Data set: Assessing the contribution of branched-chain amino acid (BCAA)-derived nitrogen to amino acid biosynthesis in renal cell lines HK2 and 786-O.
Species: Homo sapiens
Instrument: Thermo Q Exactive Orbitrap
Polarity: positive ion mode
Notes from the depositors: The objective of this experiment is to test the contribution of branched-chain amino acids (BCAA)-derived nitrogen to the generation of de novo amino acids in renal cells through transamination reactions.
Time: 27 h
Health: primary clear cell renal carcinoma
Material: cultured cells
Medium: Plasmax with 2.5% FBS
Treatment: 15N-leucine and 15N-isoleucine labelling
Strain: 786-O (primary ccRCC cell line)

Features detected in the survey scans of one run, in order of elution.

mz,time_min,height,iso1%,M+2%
160.096,5.58,1.2e6,9,-
100.112,5.58,1.0e6,-,-
127.139,5.58,6.5e5,-,-
98.984,5.58,5.1e5,-,-
166.097,5.58,4.1e5,-,-
180.044,5.58,1.6e5,-,-
228.268,5.58,1.1e5,-,-
310.234,5.60,3.1e5,-,-
196.117,5.60,3.0e5,-,-
295.149,5.64,1.8e5,-,-
104.107,5.64,1.4e5,-,-
202.042,5.64,1.3e5,-,-
317.253,5.66,7.6e5,14,-
166.100,5.66,5.0e5,-,-
166.083,5.66,3.3e5,-,-
173.091,5.66,2.9e5,-,-
134.081,5.69,4.0e5,-,-
156.101,5.69,1.0e5,-,-
276.063,5.69,1.0e5,-,-
125.130,5.71,1.2e6,-,-
244.084,5.71,5.3e5,-,-
130.086,5.71,3.8e5,-,-
210.092,5.71,1.4e5,-,-
404.299,5.71,1.3e5,-,-
188.088,5.73,6.9e5,-,-
446.082,5.73,2.4e5,-,-
118.081,5.73,2.1e5,-,-
126.120,5.73,1.5e5,-,-
300.200,5.73,1.3e5,-,-
359.183,5.73,1.2e5,-,-
377.194,5.75,3.2e5,-,-
444.085,5.75,2.7e5,-,-
272.196,5.75,1.5e5,-,-
174.038,5.75,1.2e5,-,-
126.131,5.77,4.0e5,-,-
452.135,5.77,3.6e5,-,-
166.085,5.77,3.4e5,-,-
166.130,5.77,3.3e5,-,-
203.138,5.77,3.3e5,-,-
316.283,5.77,3.1e5,14,-
167.104,5.77,3.0e5,-,-
260.221,5.77,2.3e5,-,-
212.127,5.77,1.5e5,-,-
166.133,5.77,1.2e5,-,-
126.152,5.79,3.2e5,-,-
125.107,5.79,1.9e5,-,-
126.174,5.79,1.5e5,-,-
172.169,5.79,1.2e5,-,-
439.381,5.79,1.2e5,-,-
167.128,5.79,1.1e5,-,-
126.129,5.81,1.9e5,-,-
228.122,5.81,1.6e5,-,-
264.158,5.81,1.5e5,-,-
302.146,5.81,1.1e5,-,-
188.175,5.81,1.0e5,-,-
100.112,5.83,1.1e6,-,-
159.112,5.83,4.8e5,-,-
170.099,5.83,2.7e5,-,-
309.156,5.83,2.7e5,-,-
117.067,5.83,2.3e5,-,-
162.050,5.83,1.5e5,-,-
143.081,5.83,1.3e5,-,-
102.074,5.83,1.3e5,-,-
288.252,5.86,1.1e6,-,-
261.120,5.86,9.9e5,-,-
88.075,5.86,6.2e5,-,-
118.081,5.86,2.1e5,-,-
103.124,5.86,1.9e5,-,-
224.127,5.86,1.0e5,-,-
249.191,5.86,1.0e5,-,-
111.116,5.88,1.3e6,-,-
356.216,5.88,8.6e5,16,-
139.017,5.88,4.2e5,-,-
454.132,5.88,3.1e5,-,-
412.349,5.88,2.1e5,-,-
118.090,5.88,1.7e5,-,-
227.085,5.88,1.6e5,-,-
198.112,5.88,1.5e5,-,-
337.223,5.88,1.1e5,-,-
508.344,5.88,1.1e5,-,-
193.094,5.90,2.9e5,-,-
79.124,5.90,2.4e5,-,-
342.201,5.90,2.0e5,-,-
97.991,5.90,1.7e5,-,-
123.040,5.90,1.5e5,-,-
438.303,5.90,1.2e5,-,-
309.164,5.90,1.1e5,-,-
292.034,5.90,1.1e5,-,-
295.176,5.90,1.1e5,-,-
283.164,5.90,1.0e5,-,-
127.133,5.92,3.3e5,-,-
262.143,5.92,1.8e5,-,-
239.148,5.92,1.5e5,-,-
456.130,5.92,1.2e5,-,-
419.314,5.92,1.1e5,-,-
126.138,5.94,1.0e6,-,-
244.093,5.94,6.5e5,-,-
289.255,5.94,2.0e5,-,-
118.074,5.94,1.6e5,-,-
131.081,5.94,1.2e5,-,-
225.122,5.94,1.1e5,-,-
126.141,5.96,4.1e5,-,-
126.142,5.96,2.5e5,-,-
213.093,5.96,2.2e5,-,-
175.057,5.96,1.6e5,-,-
388.225,5.96,1.4e5,-,-
118.071,5.98,4.8e5,-,-
126.132,5.98,3.0e5,-,-
212.084,5.98,2.8e5,-,-
344.033,5.98,2.3e5,-,-
219.133,5.98,2.1e5,-,-
212.063,5.98,1.5e5,-,-
199.179,5.98,1.1e5,-,-
244.117,5.98,1.0e5,-,-
102.091,6.00,4.2e5,-,-
297.164,6.00,2.4e5,-,-
116.104,6.00,2.1e5,-,-
190.049,6.00,1.7e5,-,-
251.174,6.00,1.6e5,-,-
131.162,6.02,1.9e5,-,-
207.158,6.02,1.7e5,-,-
175.107,6.02,1.6e5,-,-
109.076,6.02,1.0e5,-,-
98.984,6.04,5.5e5,-,-
192.029,6.04,2.3e5,-,-
306.180,6.04,2.3e5,-,-
222.169,6.04,1.9e5,-,-
214.011,6.04,1.5e5,-,-
162.123,6.04,1.1e5,-,-
116.047,6.06,1.2e5,-,-
147.076,6.09,9.4e5,-,-
180.159,6.09,1.5e5,-,-
240.169,6.09,1.5e5,-,-
285.110,6.11,3.2e5,-,-
117.061,6.11,1.5e5,-,-
443.071,6.11,1.4e5,-,-
192.073,6.11,1.2e5,-,-
116.035,6.13,1.1e6,-,-
344.211,6.13,2.2e5,-,-
498.279,6.13,2.0e5,-,-
506.345,6.13,1.6e5,-,-
512.414,6.13,1.6e5,-,-
366.050,6.13,1.4e5,-,-
442.070,6.17,8.4e5,-,-
444.067,6.17,7.5e5,24,-
116.055,6.17,5.9e5,-,-
114.127,6.17,2.6e5,-,-
115.969,6.17,1.9e5,-,-
88.112,6.17,1.7e5,-,-
98.984,6.19,4.2e5,-,-
117.062,6.19,3.1e5,-,-
116.043,6.19,2.1e5,-,-
161.128,6.19,2.0e5,-,-
117.055,6.19,1.6e5,-,-
117.086,6.21,1.8e5,-,-
116.078,6.23,1.2e6,-,-
116.063,6.23,1.0e6,-,-
90.091,6.23,6.1e5,-,-
250.050,6.23,3.4e5,-,-
108.080,6.23,2.7e5,-,-
355.205,6.23,2.6e5,-,-
139.049,6.23,2.2e5,-,-
116.081,6.25,8.9e5,-,-
158.100,6.25,3.9e5,-,-
329.153,6.25,2.8e5,-,-
301.222,6.25,2.0e5,-,-
446.064,6.27,2.4e5,-,-
310.143,6.27,1.1e5,-,-
355.036,6.29,1.1e5,-,-
160.034,6.31,1.2e6,-,-
232.130,6.31,3.2e5,-,-
98.060,6.31,2.8e5,-,-
201.060,6.31,1.1e5,-,-
309.146,6.34,1.2e6,-,-
328.153,6.34,4.6e5,-,-
293.169,6.34,4.4e5,-,-
333.055,6.34,3.1e5,-,-
562.408,6.34,1.3e5,-,-
253.115,6.36,5.8e5,-,-
98.984,6.36,4.7e5,-,-
158.094,6.36,3.7e5,-,-
297.079,6.36,2.8e5,-,-
116.079,6.38,1.1e6,-,-
116.086,6.38,9.1e5,-,-
232.136,6.38,2.8e5,-,-
154.026,6.38,2.6e5,-,-
170.095,6.38,1.3e5,-,-
316.283,6.40,3.6e5,-,-
125.070,6.40,2.2e5,-,-
195.044,6.40,1.6e5,-,-
116.106,6.42,1.1e6,-,-
160.107,6.42,6.1e5,-,-
289.255,6.42,2.1e5,-,-
240.169,6.44,2.2e5,-,-
253.969,6.44,2.0e5,-,-
400.243,6.44,2.0e5,-,-
134.081,6.44,1.7e5,-,-
116.061,6.46,1.2e6,-,-
196.080,6.46,4.1e5,-,-
119.071,6.46,3.8e5,-,-
275.951,6.46,3.3e5,-,-
130.086,6.46,2.4e5,-,-
125.090,6.46,2.1e5,-,-
570.455,6.46,2.0e5,-,-
277.948,6.46,1.4e5,-,-
114.066,6.46,1.0e5,-,-
126.102,6.48,7.8e5,-,-
80.947,6.48,3.1e5,-,-
468.388,6.48,2.3e5,-,-
350.325,6.48,2.1e5,-,-
207.158,6.48,1.8e5,-,-
239.147,6.48,1.6e5,-,-
98.984,6.50,6.8e5,-,-
256.164,6.50,2.4e5,-,-
556.439,6.50,1.9e5,-,-
106.086,6.50,1.7e5,-,-
278.152,6.52,4.9e5,-,-
206.101,6.52,2.2e5,-,-
143.081,6.52,2.1e5,-,-
282.118,6.52,1.5e5,-,-
115.094,6.52,1.4e5,-,-
163.115,6.54,3.1e5,-,-
212.103,6.54,2.5e5,-,-
174.991,6.54,1.9e5,-,-
204.086,6.54,1.5e5,-,-
196.864,6.54,1.2e5,-,-
264.158,6.54,1.2e5,-,-
388.225,6.54,1.2e5,-,-
242.157,6.54,1.0e5,-,-
86.060,6.56,2.8e5,-,-
123.055,6.56,1.9e5,-,-
84.063,6.56,1.8e5,-,-
344.211,6.56,1.7e5,-,-
114.104,6.56,1.7e5,-,-
284.098,6.56,1.6e5,-,-
257.148,6.56,1.5e5,-,-
344.033,6.56,1.4e5,-,-
82.945,6.56,1.3e5,-,-
101.107,6.56,1.3e5,-,-
141.090,6.56,1.2e5,-,-
276.195,6.58,3.3e5,13,-
332.004,6.58,2.9e5,-,-
116.055,6.58,1.5e5,-,-
262.143,6.58,1.4e5,-,-
198.861,6.58,1.3e5,-,-
462.145,6.58,1.2e5,-,-
260.221,6.58,1.2e5,-,-
142.947,6.58,1.2e5,-,-
127.139,6.58,1.1e5,-,-
170.117,6.58,1.1e5,-,-
143.067,6.58,1.1e5,-,-
114.110,6.61,1.3e6,-,-
128.143,6.61,3.7e5,-,-
212.084,6.61,3.0e5,-,-
188.070,6.61,1.9e5,-,-
158.081,6.61,1.8e5,-,-
142.122,6.61,1.6e5,-,-
228.122,6.61,1.1e5,-,-
212.080,6.61,1.1e5,-,-
364.341,6.61,1.1e5,-,-
127.086,6.61,1.1e5,-,-
451.007,6.61,1.0e5,-,-
328.189,6.63,3.2e5,-,-
172.096,6.63,2.1e5,-,-
313.982,6.63,1.5e5,-,-
308.090,6.63,1.5e5,-,-
392.286,6.63,1.2e5,-,-
146.081,6.63,1.1e5,-,-
212.086,6.65,2.8e5,-,-
116.143,6.65,2.6e5,-,-
215.093,6.65,1.4e5,-,-
212.063,6.65,1.3e5,-,-
185.128,6.65,1.2e5,-,-
212.108,6.67,1.4e5,-,-
314.778,6.67,1.0e5,-,-
341.007,6.69,1.2e5,-,-
383.216,6.69,1.0e5,-,-
614.481,6.69,1.0e5,-,-
164.091,6.69,1.0e5,-,-
247.165,6.71,1.1e5,-,-
275.257,6.71,1.1e5,-,-
212.105,6.73,2.6e5,-,-
114.127,6.73,2.6e5,-,-
98.984,6.75,4.6e5,-,-
198.010,6.75,3.4e5,-,-
159.131,6.75,2.5e5,-,-
212.126,6.75,1.8e5,-,-
167.128,6.75,1.5e5,-,-
280.164,6.75,1.4e5,-,-
502.049,6.75,1.3e5,-,-
345.001,6.77,1.9e5,-,-
102.127,6.80,4.0e5,-,-
229.154,6.80,1.1e5,-,-
296.199,6.82,2.9e5,-,-
538.161,6.82,1.5e5,35,-
232.042,6.82,1.3e5,-,-
708.070,6.82,1.2e5,-,-
79.227,6.84,2.4e5,-,-
320.242,6.84,1.7e5,-,-
502.013,6.84,1.4e5,-,-
302.070,6.84,1.1e5,-,-
342.043,6.86,1.0e6,-,-
442.058,6.86,9.9e5,-,-
136.075,6.86,9.5e5,-,-
716.022,6.86,5.7e5,-,-
397.043,6.86,1.9e5,-,-
724.010,6.86,1.8e5,-,-
212.175,6.86,1.8e5,-,-
200.007,6.86,1.7e5,-,-
79.673,6.86,1.4e5,-,-
420.549,6.86,1.4e5,-,-
601.066,6.86,1.4e5,-,-
300.200,6.86,1.4e5,-,-
666.052,6.86,1.3e5,-,-
471.555,6.86,1.3e5,-,-
337.049,6.86,1.2e5,-,-
296.162,6.86,1.2e5,-,-
78.785,6.86,1.2e5,-,-
79.671,6.86,1.1e5,-,-
285.046,6.88,1.1e6,-,-
503.049,6.88,1.1e6,-,-
552.058,6.88,8.3e5,-,-
554.055,6.88,7.7e5,-,-
450.046,6.88,7.5e5,-,-
718.019,6.88,7.4e5,-,-
177.043,6.88,7.4e5,-,-
607.058,6.88,7.2e5,23,-
283.049,6.88,6.5e5,-,-
550.061,6.88,4.1e5,-,-
79.229,6.88,3.0e5,-,-
723.049,6.88,3.0e5,-,-
79.007,6.88,2.4e5,-,-
181.037,6.88,2.2e5,-,-
79.005,6.88,2.1e5,-,-
452.043,6.88,2.0e5,-,-
339.046,6.88,1.5e5,-,-
506.008,6.88,1.5e5,-,-
230.045,6.88,1.2e5,-,-
684.199,6.88,1.1e5,-,-
610.053,6.88,1.1e5,-,-
394.047,6.88,1.1e5,-,-
507.043,6.88,1.0e5,-,-
393.049,6.90,1.0e6,-,-
391.052,6.90,1.0e6,-,-
605.061,6.90,8.5e5,-,-
287.043,6.90,7.9e5,-,-
603.064,6.90,5.2e5,27,-
389.055,6.90,4.9e5,-,-
656.067,6.90,4.4e5,-,-
722.013,6.90,3.5e5,-,-
447.050,6.90,2.3e5,-,-
721.052,6.92,1.2e6,-,-
495.061,6.92,8.7e5,-,-
660.061,6.92,8.5e5,-,-
658.064,6.92,8.2e5,-,-
553.057,6.92,6.7e5,-,-
662.058,6.92,5.9e5,-,-
395.046,6.92,5.8e5,-,-
551.059,6.92,5.0e5,-,-
226.054,6.92,3.3e5,-,-
611.053,6.92,2.6e5,-,-
289.040,6.92,2.4e5,-,-
79.451,6.92,2.3e5,-,-
79.449,6.92,1.8e5,-,-
654.070,6.92,1.6e5,-,-
128.070,6.92,1.4e5,-,-
548.063,6.92,1.2e5,-,-
336.310,6.92,1.2e5,-,-
179.040,6.94,7.4e5,-,-
609.055,6.94,5.3e5,-,-
505.046,6.94,4.6e5,-,-
555.053,6.94,4.4e5,-,-
556.052,6.94,3.2e5,-,-
714.025,6.94,3.2e5,-,-
343.004,6.94,2.3e5,-,-
122.117,6.94,2.1e5,-,-
418.552,6.94,2.0e5,-,-
504.010,6.94,1.8e5,-,-
122.076,6.96,7.8e5,-,-
122.094,6.96,6.3e5,-,-
720.016,6.96,5.7e5,-,-
664.054,6.96,2.9e5,-,-
134.081,6.96,2.1e5,-,-
346.030,6.96,1.8e5,-,-
138.066,6.96,1.4e5,-,-
80.948,6.99,1.8e5,-,-
102.091,7.01,9.2e5,-,-
87.044,7.01,2.0e5,-,-
101.115,7.01,1.2e5,-,-
88.112,7.03,1.2e5,-,-
148.077,7.03,1.1e5,-,-
251.140,7.05,1.2e6,-,-
261.089,7.05,3.4e5,-,-
174.033,7.05,3.1e5,-,-
610.181,7.05,2.9e5,-,-
250.143,7.05,2.7e5,-,-
226.044,7.05,2.6e5,-,-
94.065,7.05,2.5e5,-,-
144.062,7.07,6.0e5,-,-
273.122,7.07,4.2e5,-,-
